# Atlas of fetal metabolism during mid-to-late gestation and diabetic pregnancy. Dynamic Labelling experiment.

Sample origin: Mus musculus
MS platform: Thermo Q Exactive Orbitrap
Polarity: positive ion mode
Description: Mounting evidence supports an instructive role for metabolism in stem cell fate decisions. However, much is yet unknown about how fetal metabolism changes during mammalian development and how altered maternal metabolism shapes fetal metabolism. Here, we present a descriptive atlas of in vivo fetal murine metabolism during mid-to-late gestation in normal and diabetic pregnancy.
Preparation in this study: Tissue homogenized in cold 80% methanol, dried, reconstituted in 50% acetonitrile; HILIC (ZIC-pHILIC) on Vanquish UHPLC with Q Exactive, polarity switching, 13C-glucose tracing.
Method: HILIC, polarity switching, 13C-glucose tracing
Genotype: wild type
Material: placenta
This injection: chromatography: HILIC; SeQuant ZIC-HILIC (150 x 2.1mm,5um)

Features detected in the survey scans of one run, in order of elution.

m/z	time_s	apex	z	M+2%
528.827	1356	4.3e3	-	-
382.844	1356	4.0e3	-	-
151.075	1356	3.9e3	-	-
200.128	1356	3.2e3	-	-
120.081	1356	3.0e3	-	-
112.076	1359	8.3e3	-	-
388.850	1359	6.8e3	-	-
262.912	1359	5.8e3	-	-
108.044	1359	4.3e3	-	-
488.808	1359	3.9e3	-	-
202.933	1359	3.3e3	-	-
195.113	1359	2.6e3	-	-
140.971	1362	6.3e4	-	-
290.883	1362	7.8e3	-	-
272.914	1362	7.7e3	-	-
124.097	1362	4.4e3	-	-
202.945	1362	4.0e3	-	-
213.094	1366	2.5e4	-	-
286.927	1366	1.9e4	-	-
378.904	1366	8.8e3	-	-
250.891	1366	8.4e3	-	-
316.904	1366	5.6e3	-	-
484.893	1366	5.2e3	-	-
351.451	1366	5.0e3	-	-
312.906	1366	4.7e3	-	-
346.894	1366	4.3e3	-	-
467.985	1366	4.2e3	-	-
280.120	1366	4.1e3	-	-
266.896	1366	3.8e3	-	-
158.165	1366	3.4e3	-	-
124.050	1366	3.1e3	-	-
484.840	1369	6.2e3	-	-
446.424	1369	5.9e3	-	-
352.898	1369	5.7e3	-	-
157.122	1369	5.4e3	-	-
393.442	1369	5.0e3	-	-
418.870	1369	5.0e3	-	-
478.836	1369	4.8e3	-	-
552.808	1372	7.5e4	-	-
102.055	1372	7.4e4	1	-
486.837	1372	6.1e4	-	-
424.863	1372	5.1e4	-	-
658.772	1372	4.0e4	-	-
530.827	1372	3.6e4	-	-
592.800	1372	3.6e4	-	-
614.809	1372	2.9e4	-	-
508.845	1372	2.8e4	-	-
592.826	1372	2.8e4	-	-
435.854	1372	2.7e4	-	-
636.791	1372	2.6e4	-	-
393.863	1372	2.4e4	-	-
360.877	1372	9.4e3	-	-
129.091	1372	6.9e3	-	-
100.039	1372	6.7e3	-	-
97.076	1372	6.0e3	-	-
228.006	1372	5.2e3	-	-
115.087	1372	4.1e3	-	-
90.092	1375	4.7e4	-	-
216.066	1375	3.0e4	-	-
99.055	1375	1.5e4	-	-
89.071	1375	1.1e4	-	-
72.045	1375	8.0e3	-	-
155.070	1375	7.2e3	-	-
101.071	1375	7.0e3	-	-
166.974	1379	7.2e4	-	-
144.993	1379	1.6e4	-	-
335.156	1379	1.5e4	-	-
142.005	1379	1.2e4	-	-
186.911	1379	1.1e4	-	-
128.945	1379	9.5e3	-	-
284.919	1379	7.0e3	-	-
157.085	1379	6.5e3	-	-
127.969	1379	6.4e3	-	-
126.055	1379	4.9e3	-	-
279.158	1382	8.8e4	-	-
220.132	1382	8.3e4	-	-
353.205	1382	8.3e4	1	-
163.075	1382	8.2e4	-	-
144.982	1382	7.9e4	-	-
161.096	1382	7.1e4	-	-
250.177	1382	6.9e4	-	-
400.242	1382	6.7e4	1	-
314.304	1382	6.0e4	-	-
199.169	1382	5.9e4	-	-
318.299	1382	5.0e4	-	-
107.070	1382	5.0e4	-	-
193.133	1382	4.9e4	-	-
194.114	1382	4.6e4	-	-
218.948	1382	4.1e4	-	-
286.273	1382	4.1e4	-	-
313.174	1382	4.1e4	-	-
111.117	1382	3.8e4	-	-
151.096	1382	3.6e4	-	-
283.164	1382	3.5e4	-	-
212.164	1382	3.5e4	-	-
294.205	1382	3.3e4	-	-
301.140	1382	3.2e4	-	-
198.000	1382	3.1e4	-	-
375.187	1382	3.1e4	-	-
335.195	1382	3.0e4	-	-
